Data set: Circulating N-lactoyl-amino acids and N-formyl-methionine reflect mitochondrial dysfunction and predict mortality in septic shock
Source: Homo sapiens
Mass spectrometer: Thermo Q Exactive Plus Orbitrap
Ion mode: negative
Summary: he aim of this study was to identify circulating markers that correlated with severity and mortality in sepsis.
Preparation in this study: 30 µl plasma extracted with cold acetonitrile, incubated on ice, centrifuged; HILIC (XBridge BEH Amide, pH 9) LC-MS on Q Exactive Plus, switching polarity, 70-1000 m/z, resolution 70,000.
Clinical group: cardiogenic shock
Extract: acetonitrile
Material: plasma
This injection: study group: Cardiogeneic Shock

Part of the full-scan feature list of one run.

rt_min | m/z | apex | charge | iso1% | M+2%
9.43 | 191.013 | 7.8e4 | - | - | -
9.50 | 190.934 | 3.8e4 | - | - | -
9.56 | 91.030 | 1.7e5 | - | - | -
9.56 | 90.028 | 5.1e4 | - | - | -
9.63 | 172.953 | 3.8e4 | - | - | -
9.82 | 91.030 | 1.6e5 | - | - | -
9.89 | 91.030 | 1.6e5 | - | - | -
9.93 | 194.947 | 6.6e4 | - | - | -
10.00 | 118.952 | 3.7e4 | - | - | -
10.11 | 191.017 | 9.7e4 | - | - | -
10.17 | 101.061 | 7.2e5 | - | - | -
10.24 | 191.013 | 3.8e4 | - | - | -
10.26 | 364.961 | 7.2e4 | - | - | -
10.31 | 91.030 | 1.5e5 | - | - | -
10.44 | 282.958 | 1.5e5 | - | - | -
10.50 | 278.001 | 4.1e4 | - | - | -
10.53 | 91.030 | 1.5e5 | - | - | -
10.62 | 278.932 | 4.1e4 | - | - | -
10.64 | 118.918 | 3.8e4 | - | - | -
10.88 | 345.015 | 5.3e4 | - | - | -
10.92 | 247.990 | 5.9e4 | - | - | -
11.03 | 91.030 | 1.3e5 | - | - | -
11.08 | 260.976 | 1.8e5 | - | - | -
11.08 | 223.020 | 1.6e5 | - | - | -
11.10 | 178.973 | 4.4e5 | - | - | -
11.10 | 387.027 | 3.8e4 | - | - | -
11.17 | 216.929 | 8.0e4 | - | - | -
11.21 | 380.935 | 4.3e4 | - | - | -
11.23 | 298.932 | 8.5e4 | - | - | -
11.25 | 111.009 | 3.8e5 | - | - | -
11.25 | 191.011 | 4.4e4 | - | - | -
11.34 | 156.991 | 4.6e5 | - | - | -
11.34 | 122.025 | 8.7e4 | - | - | -
11.41 | 91.030 | 1.3e5 | - | - | -
11.43 | 191.012 | 4.2e4 | - | - | -
11.50 | 191.012 | 4.6e4 | - | - | -
11.52 | 256.950 | 4.6e4 | - | - | -
11.54 | 176.936 | 3.5e4 | - | - | -
11.69 | 91.030 | 1.3e5 | - | - | -
11.76 | 191.013 | 4.8e4 | - | - | -
